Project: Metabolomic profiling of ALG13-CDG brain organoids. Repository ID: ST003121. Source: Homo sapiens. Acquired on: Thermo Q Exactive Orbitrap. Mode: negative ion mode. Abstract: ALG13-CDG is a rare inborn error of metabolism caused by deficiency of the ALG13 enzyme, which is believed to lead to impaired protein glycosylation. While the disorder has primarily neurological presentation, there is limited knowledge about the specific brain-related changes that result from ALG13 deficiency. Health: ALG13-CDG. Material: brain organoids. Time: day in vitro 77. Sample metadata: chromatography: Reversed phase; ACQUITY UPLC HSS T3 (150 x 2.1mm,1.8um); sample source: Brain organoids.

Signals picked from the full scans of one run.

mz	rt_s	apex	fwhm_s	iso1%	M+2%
236.971	504	1.0e7	16	-	-
237.871	504	1.0e6	41	-	-
234.872	504	8.6e5	43	-	-
211.929	504	7.5e5	96	-	-
156.002	504	7.1e5	81	-	-
171.030	504	6.1e5	47	-	-
242.873	504	5.6e5	49	-	-
147.020	505	1.1e6	120	-	-
150.056	505	7.0e5	73	-	-
398.982	506	7.5e5	87	-	-
235.974	506	1.8e7	25	-	-
140.012	506	4.1e6	88	-	-
185.043	506	3.8e6	27	-	-
75.009	506	3.6e6	39	-	-
114.934	506	1.9e6	68	-	-
169.012	506	1.4e6	25	-	-
157.012	506	1.3e6	28	-	-
145.062	506	1.2e6	59	-	-
118.927	506	1.1e6	57	-	-
305.023	506	8.0e5	41	-	-
85.030	506	6.8e5	157	-	-
317.976	507	5.4e6	92	-	-
217.003	507	4.9e6	87	7	-
316.978	507	3.8e6	96	-	-
223.020	507	3.6e6	52	7	-
218.140	507	2.5e6	81	14	-
318.974	507	1.4e6	95	-	-
399.980	507	8.8e5	85	-	-
299.006	507	7.3e5	55	-	-
87.009	508	4.6e6	30	-	-
291.988	509	7.6e5	77	-	-
201.026	509	2.0e6	74	7	-
103.040	510	1.2e7	10	-	-
115.921	510	1.1e7	8	-	-
390.101	510	3.2e6	5	13	-
174.114	510	1.2e6	89	-	-
113.025	511	6.0e5	40	-	-
178.973	512	9.9e6	27	-	-
78.959	512	6.6e6	19	-	-
130.051	512	7.1e5	26	-	-
198.039	512	5.5e5	6	-	-
103.040	513	1.2e7	2	4	-
176.057	513	6.2e6	6	6	-
101.025	513	3.1e6	81	4	-
89.025	513	2.7e6	87	-	-
100.934	513	2.1e6	48	-	-
158.046	513	1.1e6	7	-	-
241.012	513	9.1e5	5	-	-
531.127	513	7.5e5	6	18	-
87.009	513	5.4e6	8	4	-
130.944	513	4.6e6	47	-	-
260.976	513	1.8e6	14	-	-
295.911	513	1.5e6	13	-	-
261.028	513	1.1e6	7	-	-
222.999	513	1.0e6	5	-	-
294.913	513	9.3e5	6	-	-
206.968	513	8.8e5	3	-	-
355.932	513	8.4e5	17	-	-
131.944	513	5.7e5	38	-	-
178.973	514	1.4e7	3	2	1
213.908	514	6.2e6	5	-	-
186.885	514	1.4e6	5	-	-
273.929	514	1.0e6	5	-	-
298.931	514	9.3e5	3	-	-
254.959	514	7.9e5	4	-	-
164.957	514	5.6e5	5	-	-
212.910	514	4.9e6	7	-	-
280.168	514	3.4e6	7	14	-
214.906	514	2.0e6	6	-	-
185.887	514	1.3e6	4	-	-
336.887	514	5.9e5	4	-	-
216.928	515	1.2e7	5	-	-
406.075	515	5.1e6	3	12	-
174.947	515	5.1e6	6	-	-
311.885	515	2.3e6	6	-	-
198.918	515	2.1e6	6	-	-
310.887	515	1.2e6	6	-	-
504.053	515	1.2e6	3	13	-
320.062	515	1.1e6	8	12	-
254.913	515	8.0e5	6	-	-
296.163	515	7.6e5	9	-	-
250.866	515	5.7e5	6	-	-
314.905	515	4.8e6	6	-	-
349.840	515	1.0e6	6	-	-
348.842	515	7.8e5	6	-	-
194.951	515	6.4e5	6	-	-
172.986	516	1.1e6	6	-	-
447.818	516	9.9e5	6	-	-
545.795	516	7.4e5	6	-	-
446.820	516	5.5e5	6	-	-
412.882	517	3.8e6	7	-	-
510.860	517	2.2e6	6	-	-
360.142	517	1.2e6	6	13	-
80.963	517	6.7e5	7	-	-
201.017	517	2.2e6	6	-	-
608.837	517	1.4e6	6	-	-
706.813	517	9.1e5	6	-	-
102.020	517	7.1e5	11	-	-
170.970	517	5.8e5	6	-	-
390.900	518	1.3e7	5	-	-
211.001	518	7.8e6	6	6	2
488.878	518	5.3e6	6	-	-
158.925	518	3.8e6	6	-	-
184.986	518	1.4e6	6	-	-
97.974	518	6.4e5	6	-	-
156.991	518	3.4e6	7	-	-
586.855	518	2.7e6	6	-	-
154.975	518	1.2e6	14	-	-
308.978	518	9.4e5	9	-	-
684.831	518	8.1e5	7	-	-
388.064	518	5.6e5	14	-	-
152.996	519	2.4e6	3	-	-
132.946	519	1.6e7	2	-	-
134.943	519	7.1e6	2	-	-
134.895	520	9.4e6	2	-	-
194.095	520	1.1e6	4	-	-
130.957	520	7.9e5	10	-	-
136.892	521	6.6e6	2	-	-
298.142	521	1.9e6	22	-	-
300.139	521	6.3e5	23	-	-
196.895	521	1.1e7	8	-	-
141.017	521	4.0e6	3	-	-
197.895	521	1.1e6	8	13	-
189.864	521	5.8e5	9	-	-
135.895	522	1.1e7	3	-	-
72.943	522	8.7e6	2	-	-
210.931	522	1.3e6	4	-	-
211.929	522	6.5e5	4	-	-
134.943	522	1.4e7	3	-	-
70.946	522	1.0e7	3	-	-
191.020	522	9.8e5	12	-	-
197.808	523	1.5e7	3	-	-
199.805	523	7.2e6	3	-	-
153.869	523	2.0e6	6	-	-
155.866	523	1.2e6	6	-	-
138.890	523	9.3e5	6	-	-
195.811	523	1.0e7	9	-	-
137.892	523	3.8e6	6	5	-
98.967	523	1.1e6	10	-	-
225.841	523	8.3e5	10	-	-
330.132	523	7.0e5	24	17	34
326.064	524	5.4e6	5	11	29
290.088	524	2.7e6	5	10	-
227.838	524	6.7e5	6	-	-
188.866	524	6.0e5	24	-	-
234.802	525	4.4e6	18	-	-
236.799	525	3.9e6	18	-	-
231.803	525	2.8e6	18	-	-
233.800	525	2.8e6	18	-	-
232.802	525	2.8e6	18	-	-
234.799	525	2.8e6	18	-	-
228.804	525	2.6e6	18	-	-
238.801	525	1.7e6	18	-	-
233.803	525	1.6e6	18	-	-
235.800	525	1.6e6	18	-	-
232.799	525	1.5e6	18	-	-
552.954	525	8.7e5	10	-	-
134.943	525	1.6e7	8	-	-
454.976	525	3.6e6	14	-	-
230.801	525	2.7e6	18	-	-
236.804	525	1.7e6	18	-	-
238.796	525	1.2e6	18	-	-
236.796	525	9.1e5	6	-	-
122.907	526	9.3e5	13	-	-
356.998	526	1.1e7	19	7	3
235.797	526	8.4e5	18	-	-
574.936	526	5.9e5	20	-	-
519.053	528	1.2e6	16	15	-
203.098	528	9.2e5	19	-	-
173.057	528	6.0e5	12	-	-
214.114	528	5.5e5	21	-	-
124.991	528	5.6e6	3	-	-
443.057	528	2.0e6	9	10	9
294.999	528	9.6e5	17	-	-
136.892	529	1.5e7	5	-	-
345.079	529	4.2e6	9	11	9
202.095	529	1.0e7	19	-	-
146.046	529	5.4e6	3	-	-
74.940	529	4.6e6	18	-	-
152.996	529	2.3e6	9	-	-
204.092	529	1.8e6	19	10	-
200.098	530	1.6e7	19	-	-
174.861	530	6.6e5	19	-	-
146.046	531	1.2e7	2	-	-
124.991	531	1.2e7	2	-	-
126.987	531	6.3e5	8	-	-
178.859	532	7.6e5	17	-	-
180.860	532	1.2e6	18	-	-
177.860	532	7.6e5	18	-	-
256.160	533	8.5e6	16	-	-
201.101	533	1.4e6	19	-	-
116.035	533	9.2e5	10	-	-
146.046	533	1.7e7	3	6	1
258.157	533	5.7e6	16	13	18
135.895	533	4.8e6	3	-	-
257.164	534	1.1e6	16	-	-
272.155	534	6.5e5	22	-	-
146.046	536	1.5e7	2	-	-
195.811	536	5.8e6	3	-	-
399.030	537	1.0e6	9	-	-
